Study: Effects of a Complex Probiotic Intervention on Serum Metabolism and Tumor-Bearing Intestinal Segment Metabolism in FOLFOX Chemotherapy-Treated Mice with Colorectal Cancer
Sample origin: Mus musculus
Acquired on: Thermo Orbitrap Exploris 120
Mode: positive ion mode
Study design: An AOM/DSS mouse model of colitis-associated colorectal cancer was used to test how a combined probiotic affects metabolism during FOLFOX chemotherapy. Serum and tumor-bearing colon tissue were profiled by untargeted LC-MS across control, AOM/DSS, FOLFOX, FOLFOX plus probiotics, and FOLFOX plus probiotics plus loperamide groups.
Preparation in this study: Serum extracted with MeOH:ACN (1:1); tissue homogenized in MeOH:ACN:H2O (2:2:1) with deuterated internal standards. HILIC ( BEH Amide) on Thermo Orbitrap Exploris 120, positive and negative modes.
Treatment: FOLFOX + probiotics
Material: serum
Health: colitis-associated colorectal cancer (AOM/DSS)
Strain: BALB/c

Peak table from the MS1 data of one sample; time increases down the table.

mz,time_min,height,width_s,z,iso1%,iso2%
218.139,1.16,1.8e5,3,-,-,-
262.103,1.16,1.6e5,3,-,-,-
747.090,1.16,1.6e5,4,-,-,-
305.976,1.16,1.4e5,5,-,-,-
730.003,1.17,6.2e5,14,-,-,-
358.980,1.17,5.8e5,11,-,-,-
745.092,1.17,3.8e5,12,-,-,-
299.089,1.17,3.5e5,26,-,-,-
737.104,1.17,3.2e5,10,-,-,-
725.529,1.17,1.9e5,6,-,-,-
132.065,1.17,1.6e5,14,-,-,-
326.217,1.17,1.6e5,5,-,-,-
313.078,1.17,1.3e5,3,-,-,-
733.997,1.18,1.6e6,15,-,-,-
735.993,1.18,1.3e6,15,-,-,-
79.008,1.18,1.3e6,3,-,-,-
731.999,1.18,1.2e6,15,-,-,-
739.102,1.18,5.5e5,12,-,-,-
739.988,1.18,3.6e5,13,-,-,-
290.002,1.18,2.7e5,9,-,-,-
728.005,1.18,2.0e5,9,-,-,-
181.999,1.18,1.9e5,15,-,-,-
91.966,1.18,1.7e5,7,-,-,-
205.075,1.18,1.7e5,9,-,-,-
167.091,1.18,1.6e5,5,-,-,-
79.452,1.20,1.4e6,4,-,-,-
603.065,1.20,5.3e5,20,-,-,-
360.977,1.20,4.5e5,14,-,-,-
291.038,1.20,2.6e5,9,-,-,-
90.073,1.20,2.5e5,19,-,-,-
368.078,1.20,2.5e5,11,-,-,-
288.005,1.20,2.0e5,7,-,-,-
562.524,1.20,1.7e5,7,-,-,-
173.085,1.20,1.7e5,57,-,-,-
207.072,1.20,1.4e5,9,-,-,-
393.050,1.21,2.1e6,21,-,-,-
497.060,1.21,1.8e6,26,-,-,-
450.048,1.21,1.3e6,21,-,-,-
658.067,1.21,1.2e6,20,-,-,-
389.056,1.21,9.6e5,21,-,-,-
556.054,1.21,7.0e5,20,-,-,-
743.096,1.21,5.8e5,12,-,-,-
447.051,1.21,4.8e5,20,-,-,-
664.058,1.21,4.6e5,20,-,-,-
418.553,1.21,3.9e5,18,-,-,-
604.065,1.21,3.6e5,21,-,-,-
397.045,1.21,3.5e5,17,-,-,-
874.573,1.21,3.0e5,11,-,-,-
417.555,1.21,2.8e5,17,-,-,-
341.009,1.21,2.8e5,17,-,-,-
871.575,1.21,2.8e5,4,-,-,-
199.970,1.21,2.3e5,14,-,-,-
654.072,1.21,2.0e5,9,-,-,-
181.061,1.21,2.0e5,4,-,-,-
711.569,1.21,1.8e5,17,-,-,-
194.070,1.21,1.8e5,16,-,-,-
758.223,1.21,1.4e5,53,-,-,-
610.055,1.21,1.4e5,6,-,-,-
133.050,1.21,1.3e5,3,-,-,-
115.050,1.22,3.0e6,5,-,-,-
448.051,1.22,2.9e6,21,-,-,-
499.057,1.22,2.1e6,32,1,8,84
873.075,1.22,2.0e6,19,-,-,-
79.008,1.22,1.6e6,15,-,-,-
872.076,1.22,1.6e6,19,-,-,-
551.062,1.22,1.6e6,19,-,-,-
395.048,1.22,1.1e6,22,-,-,-
550.062,1.22,1.1e6,11,-,-,-
607.059,1.22,9.2e5,22,1,49,-
662.060,1.22,8.5e5,26,-,-,-
78.786,1.22,8.1e5,18,-,-,-
870.079,1.22,7.8e5,17,-,-,-
399.162,1.22,6.3e5,5,-,-,-
1191.095,1.22,5.8e5,20,-,-,-
229.082,1.22,5.6e5,6,-,-,-
211.071,1.22,5.0e5,5,-,-,-
1112.588,1.22,4.9e5,20,1,109,-
1116.583,1.22,4.8e5,18,1,66,-
983.074,1.22,4.2e5,20,-,-,-
356.982,1.22,3.9e5,11,-,-,-
337.050,1.22,3.8e5,15,-,-,-
366.081,1.22,3.7e5,10,-,-,-
549.065,1.22,3.4e5,9,-,-,-
552.560,1.22,3.1e5,9,-,-,-
79.896,1.22,3.1e5,21,-,-,-
1031.086,1.22,3.0e5,9,-,-,-
876.566,1.22,2.7e5,14,1,73,-
365.550,1.22,2.4e5,21,-,-,-
712.568,1.22,2.3e5,27,-,-,-
715.130,1.22,2.2e5,7,-,-,-
722.533,1.22,1.9e5,7,-,-,-
882.546,1.22,1.8e5,7,-,-,-
868.082,1.22,1.7e5,15,-,-,-
132.899,1.22,1.6e5,18,-,-,-
292.000,1.22,1.4e5,8,-,-,-
716.062,1.23,2.7e6,20,-,-,-
721.055,1.23,2.4e6,20,1,6,-
391.053,1.23,2.1e6,23,-,-,-
79.230,1.23,1.9e6,18,-,-,-
442.060,1.23,1.6e6,21,-,-,-
79.452,1.23,1.5e6,17,-,-,-
344.041,1.23,1.4e6,17,-,-,-
289.041,1.23,1.2e6,21,-,-,-
137.037,1.23,1.2e6,8,-,-,-
605.062,1.23,1.0e6,21,-,-,-
980.080,1.23,8.2e5,16,1,72,-
79.674,1.23,8.1e5,5,-,-,-
339.047,1.23,7.8e5,15,-,-,-
737.990,1.23,7.3e5,15,-,-,-
656.069,1.23,6.6e5,25,-,-,-
343.006,1.23,4.9e5,19,-,-,-
341.044,1.23,4.9e5,16,-,-,-
979.082,1.23,4.8e5,29,-,-,-
1111.590,1.23,4.2e5,21,-,-,-
269.074,1.23,3.8e5,6,-,-,-
1034.081,1.23,3.6e5,19,-,-,-
505.048,1.23,2.7e5,22,-,-,-
97.028,1.23,2.6e5,7,-,-,-
872.574,1.23,2.5e5,17,-,-,-
715.146,1.23,2.3e5,17,-,-,-
443.057,1.23,2.3e5,14,-,-,-
346.038,1.23,2.3e5,15,-,-,-
362.974,1.23,2.0e5,13,-,-,-
554.557,1.23,1.9e5,13,-,-,-
180.038,1.23,1.9e5,8,-,-,-
286.044,1.23,1.9e5,20,-,-,-
78.564,1.23,1.8e5,18,-,-,-
71.037,1.23,1.6e5,9,-,-,-
124.040,1.23,1.5e5,7,-,-,-
714.998,1.23,1.5e5,16,-,-,-
452.395,1.23,1.5e5,32,-,-,-
181.037,1.24,2.7e6,16,-,-,-
232.043,1.24,8.4e5,11,-,-,-
495.063,1.24,6.6e5,23,-,-,-
230.046,1.24,6.0e5,17,-,-,-
720.019,1.24,5.0e5,16,-,-,-
1035.080,1.24,4.7e5,25,-,-,-
234.040,1.24,4.5e5,12,-,-,-
978.084,1.24,4.3e5,13,-,-,-
183.035,1.24,3.6e5,11,-,-,-
1037.077,1.24,2.7e5,29,-,-,-
394.048,1.24,2.2e5,5,-,-,-
553.558,1.24,2.2e5,17,-,-,-
196.067,1.24,2.0e5,14,-,-,-
197.973,1.24,2.0e5,12,-,-,-
183.996,1.24,1.9e5,22,-,-,-
976.084,1.24,1.4e5,5,-,-,-
115.063,1.25,2.9e6,7,1,5,-
553.059,1.25,2.1e6,20,-,-,-
137.053,1.25,2.1e6,7,-,-,-
874.073,1.25,1.9e6,21,1,80,-
819.073,1.25,1.7e6,19,1,12,92
823.067,1.25,1.1e6,19,-,-,-
825.064,1.25,5.5e5,19,-,-,-
210.135,1.25,5.1e5,7,-,-,-
609.057,1.25,5.0e5,27,-,-,-
251.101,1.25,4.0e5,5,-,-,-
611.053,1.25,3.1e5,16,-,-,-
1110.591,1.25,2.6e5,18,-,-,-
714.029,1.25,2.4e5,18,-,-,-
295.066,1.25,2.3e5,4,-,-,-
551.561,1.25,2.1e5,13,-,-,-
723.532,1.25,1.7e5,5,-,-,-
132.677,1.25,1.7e5,21,-,-,-
205.086,1.25,1.6e5,22,-,-,-
143.064,1.25,1.5e5,7,-,-,-
178.040,1.25,1.5e5,11,-,-,-
552.060,1.26,2.2e6,20,-,-,-
554.057,1.26,1.9e6,20,-,-,-
1188.099,1.26,1.6e6,17,1,18,-
175.002,1.26,1.3e6,4,-,-,-
815.079,1.26,6.4e5,15,-,-,-
136.048,1.26,5.7e5,7,-,-,-
1186.103,1.26,5.4e5,19,-,-,-
1033.082,1.26,4.8e5,21,-,-,-
345.003,1.26,4.4e5,17,-,-,-
88.064,1.26,3.6e5,11,-,-,-
420.550,1.26,3.3e5,16,-,-,-
200.078,1.26,3.3e5,5,-,-,-
152.022,1.26,3.1e5,6,-,-,-
869.080,1.26,3.1e5,17,-,-,-
141.067,1.26,3.0e5,9,-,-,-
722.016,1.26,2.9e5,19,-,-,-
343.041,1.26,2.5e5,11,-,-,-
710.988,1.26,2.5e5,20,-,-,-
312.547,1.26,2.4e5,17,-,-,-
875.571,1.26,2.3e5,23,-,-,-
558.051,1.26,2.3e5,9,-,-,-
714.981,1.26,2.3e5,23,-,-,-
845.592,1.26,2.3e5,5,-,-,-
977.085,1.26,2.2e5,29,-,-,-
449.048,1.26,2.2e5,13,-,-,-
666.055,1.26,2.0e5,25,-,-,-
536.166,1.26,1.8e5,54,-,-,-
780.551,1.26,1.7e5,13,-,-,-
871.627,1.26,1.3e5,5,-,-,-
182.103,1.27,2.2e6,7,1,10,-
159.028,1.27,1.7e6,6,-,-,-
555.056,1.27,1.1e6,17,-,-,-
817.076,1.27,1.1e6,19,-,-,-
871.078,1.27,1.0e6,29,-,-,-
1114.586,1.27,5.8e5,19,-,-,-
716.025,1.27,5.4e5,19,-,-,-
268.104,1.27,3.7e5,6,-,-,-
105.090,1.27,2.5e5,11,-,-,-
154.072,1.27,2.4e5,10,-,-,-
110.035,1.27,2.3e5,7,-,-,-
421.549,1.27,1.9e5,6,-,-,-
548.066,1.27,1.7e5,5,-,-,-
132.455,1.27,1.4e5,17,-,-,-
203.081,1.28,5.0e5,44,-,-,-
114.076,1.28,4.2e5,5,-,-,-
557.052,1.28,2.6e5,16,-,-,-
119.035,1.28,2.6e5,7,-,-,-
672.526,1.28,1.6e5,39,-,-,-
88.022,1.28,1.6e5,5,-,-,-
813.082,1.28,1.2e5,5,-,-,-
90.061,1.28,1.1e5,5,-,-,-
181.053,1.29,1.3e6,7,-,-,-
129.066,1.29,1.1e6,27,-,-,-
159.076,1.29,9.4e5,21,-,-,-
100.039,1.29,7.0e5,9,-,-,-
982.076,1.29,6.0e5,19,-,-,-
456.405,1.29,3.4e5,11,-,-,-
371.167,1.29,2.3e5,4,-,-,-
612.183,1.29,2.1e5,57,-,-,-
998.413,1.29,1.8e5,19,-,-,-
186.944,1.29,1.8e5,16,-,-,-
472.342,1.29,1.3e5,11,-,-,-
259.092,1.31,6.8e5,5,-,-,-
112.050,1.31,6.4e5,7,-,-,-
223.071,1.31,3.3e5,6,-,-,-
997.747,1.31,3.0e5,7,-,-,-
343.295,1.31,2.8e5,11,-,-,-
169.061,1.31,2.7e5,34,-,-,-
193.061,1.31,2.5e5,4,-,-,-
347.000,1.31,1.7e5,11,-,-,-
163.042,1.31,1.7e5,7,-,-,-
601.070,1.31,1.3e5,11,-,-,-
258.108,1.32,5.7e5,6,-,-,-
84.081,1.32,3.7e5,37,-,-,-
813.617,1.32,2.4e5,7,-,-,-
822.068,1.32,1.3e5,9,-,-,-
454.389,1.33,5.8e5,13,1,39,-
686.201,1.33,2.3e5,52,-,-,-
231.088,1.33,2.1e5,45,-,-,-
985.072,1.33,1.8e5,17,-,-,-
820.405,1.33,1.5e5,11,-,-,-
908.742,1.33,1.4e5,5,-,-,-
482.324,1.33,1.4e5,8,-,-,-
91.966,1.33,1.2e5,5,-,-,-
813.621,1.34,2.4e5,3,-,-,-
1087.418,1.34,2.4e5,15,-,-,-
999.078,1.34,1.6e5,23,-,-,-
877.564,1.34,1.3e5,11,-,-,-
160.060,1.34,1.2e5,10,-,-,-
240.071,1.34,1.1e5,7,-,-,-
86.096,1.35,6.2e5,6,-,-,-
1118.578,1.35,2.2e5,30,-,-,-
981.410,1.35,1.7e5,23,-,-,-
1086.086,1.35,1.6e5,7,-,-,-
438.379,1.35,1.4e5,13,-,-,-
622.408,1.35,1.0e5,9,-,-,-
170.970,1.36,1.7e5,17,-,-,-
1038.074,1.36,1.2e5,5,1,96,-
874.575,1.37,2.3e5,20,-,-,-
1116.081,1.37,1.6e5,7,-,-,-
307.108,1.37,1.4e5,12,-,-,-
440.373,1.38,1.4e5,9,-,-,-
1114.085,1.38,1.4e5,13,-,-,-
88.021,1.38,1.1e5,11,-,-,-
102.128,1.39,2.6e6,52,-,-,-
997.082,1.39,2.3e5,13,-,-,-
292.000,1.39,1.4e5,7,-,-,-
416.556,1.39,1.4e5,11,-,-,-
161.059,1.39,1.1e5,5,-,-,-
327.201,1.39,1.0e5,7,-,-,-
448.342,1.41,2.4e6,13,1,31,-
158.117,1.41,6.2e5,3,-,-,-
1032.084,1.41,2.4e5,29,-,-,-
442.389,1.41,1.1e5,5,-,-,-
473.554,1.42,1.7e5,9,-,-,-
928.075,1.42,1.6e5,7,1,74,-
310.550,1.42,1.3e5,6,-,-,-
981.578,1.42,1.2e5,4,-,-,-
145.076,1.42,1.1e5,10,-,-,-
953.583,1.42,1.0e5,3,-,-,-
89.738,1.43,2.1e6,5,-,-,-
183.051,1.43,4.0e5,5,-,-,-
828.606,1.43,3.0e5,16,-,-,-
819.738,1.43,1.1e5,10,-,-,-
89.849,1.44,1.2e6,5,-,-,-
452.373,1.44,3.3e5,13,-,-,-
999.743,1.44,1.7e5,6,-,-,-
500.055,1.44,1.4e5,14,-,-,-
1109.593,1.44,1.3e5,11,-,-,-
168.032,1.44,1.3e5,7,-,-,-
911.406,1.44,1.2e5,7,-,-,-
86.175,1.44,1.2e5,9,-,-,-
860.673,1.44,1.1e5,11,-,-,-
226.082,1.45,1.0e6,6,1,14,-
87.044,1.45,3.3e5,3,-,-,-
450.357,1.45,1.8e5,16,-,-,-
443.058,1.45,1.6e5,3,-,-,-
1071.747,1.45,1.3e5,5,-,-,-
773.559,1.45,1.2e5,5,-,-,-
555.555,1.45,9.8e4,5,-,-,-
825.589,1.46,1.7e5,10,-,-,-
88.064,1.46,1.2e5,12,-,-,-
627.535,1.46,1.1e5,5,-,-,-
724.013,1.46,9.1e4,4,-,-,-
775.575,1.47,3.1e6,13,1,53,-
831.637,1.47,2.3e6,14,-,-,-
89.514,1.47,1.5e6,11,-,-,-
859.669,1.47,2.3e5,14,-,-,-
861.683,1.47,2.1e5,13,-,-,-
843.577,1.47,1.9e5,19,1,53,-
313.546,1.47,1.5e5,12,-,-,-
90.410,1.48,1.8e6,4,-,-,-
90.186,1.48,1.0e6,4,-,-,-
827.603,1.48,5.4e5,15,-,-,-
446.326,1.48,2.3e5,11,-,-,-
821.736,1.48,1.2e5,12,-,-,-
839.700,1.49,3.3e5,16,1,59,-
910.075,1.49,1.7e5,19,-,-,-
198.062,1.50,1.5e6,5,-,-,-
832.641,1.50,1.3e6,13,-,-,-
89.625,1.50,7.6e5,15,-,-,-
116.045,1.50,7.5e5,5,-,-,-
414.358,1.50,5.1e5,9,1,31,-
89.290,1.50,4.1e5,11,-,-,-
426.320,1.50,1.0e5,6,-,-,-
160.060,1.50,9.4e4,5,-,-,-
102.128,1.52,3.1e6,3,-,-,-
834.656,1.52,2.3e6,20,-,-,-
159.051,1.52,2.2e6,6,-,-,-
90.521,1.52,1.4e6,5,-,-,-
819.639,1.52,3.1e5,13,-,-,-
203.015,1.52,2.3e5,6,-,-,-
89.402,1.52,2.1e5,13,-,-,-
92.629,1.52,1.6e5,15,-,-,-
181.033,1.52,1.6e5,5,-,-,-
792.611,1.52,1.4e5,10,-,-,-
279.093,1.52,9.9e4,3,-,-,-
92.405,1.52,8.5e4,6,-,-,-
86.096,1.53,5.1e5,3,-,-,-
821.653,1.53,4.5e5,14,1,47,-
794.626,1.53,3.8e5,10,-,-,-
176.078,1.53,2.8e5,5,-,-,-
808.564,1.53,2.3e5,11,-,-,-
166.072,1.54,2.0e6,6,1,8,-
829.620,1.54,1.4e6,12,1,53,-
827.703,1.54,6.2e5,12,1,49,-
422.327,1.54,6.2e5,9,1,26,-
801.590,1.54,2.9e5,9,1,53,-
92.852,1.54,1.4e5,9,-,-,-
89.849,1.55,2.1e6,9,-,-,-
779.606,1.55,1.8e6,12,1,53,-
116.107,1.55,4.4e5,3,-,-,-
825.685,1.55,4.1e5,11,-,-,-
808.721,1.55,2.9e5,8,-,-,-
412.342,1.55,1.5e5,5,-,-,-
90.297,1.56,1.3e6,5,-,-,-
813.784,1.56,5.1e5,11,-,-,-
845.594,1.56,4.2e5,11,1,81,-
201.911,1.56,9.5e4,7,-,-,-
126.055,1.56,9.3e4,5,-,-,-
398.326,1.57,3.0e6,8,1,23,-
90.521,1.57,2.0e6,3,-,-,-
793.622,1.57,6.0e5,11,-,-,-
791.606,1.57,2.9e5,13,-,-,-
1115.082,1.57,2.3e5,21,-,-,-
795.631,1.57,1.6e5,9,-,-,-
1069.084,1.57,1.4e5,7,-,-,-
78.399,1.58,1.6e6,5,-,-,-
271.092,1.58,1.1e6,7,1,15,-
826.687,1.58,2.4e5,11,-,-,-
743.547,1.58,1.9e5,6,-,-,-
823.665,1.58,1.6e5,8,-,-,-
132.455,1.58,8.1e4,7,-,-,-
90.186,1.59,2.7e6,12,-,-,-
90.297,1.59,1.4e6,7,-,-,-
133.072,1.59,5.3e5,5,-,-,-
820.639,1.59,2.0e5,13,-,-,-
980.745,1.59,1.7e5,9,-,-,-
88.964,1.59,1.6e5,9,-,-,-
803.689,1.59,1.4e5,7,-,-,-
90.633,1.60,5.1e5,11,-,-,-
88.853,1.60,3.3e5,11,-,-,-
929.076,1.60,1.7e5,9,-,-,-
850.627,1.60,1.6e5,7,-,-,-
925.081,1.60,1.6e5,5,-,-,-
819.739,1.60,1.3e5,5,-,-,-
471.558,1.60,1.2e5,6,-,-,-
1114.087,1.60,1.2e5,5,-,-,-
86.959,1.60,1.1e5,3,-,-,-
78.175,1.62,1.3e6,3,-,-,-
814.788,1.62,2.7e5,10,-,-,-
908.744,1.62,1.7e5,5,-,-,-
81.066,1.63,1.3e6,3,-,-,-
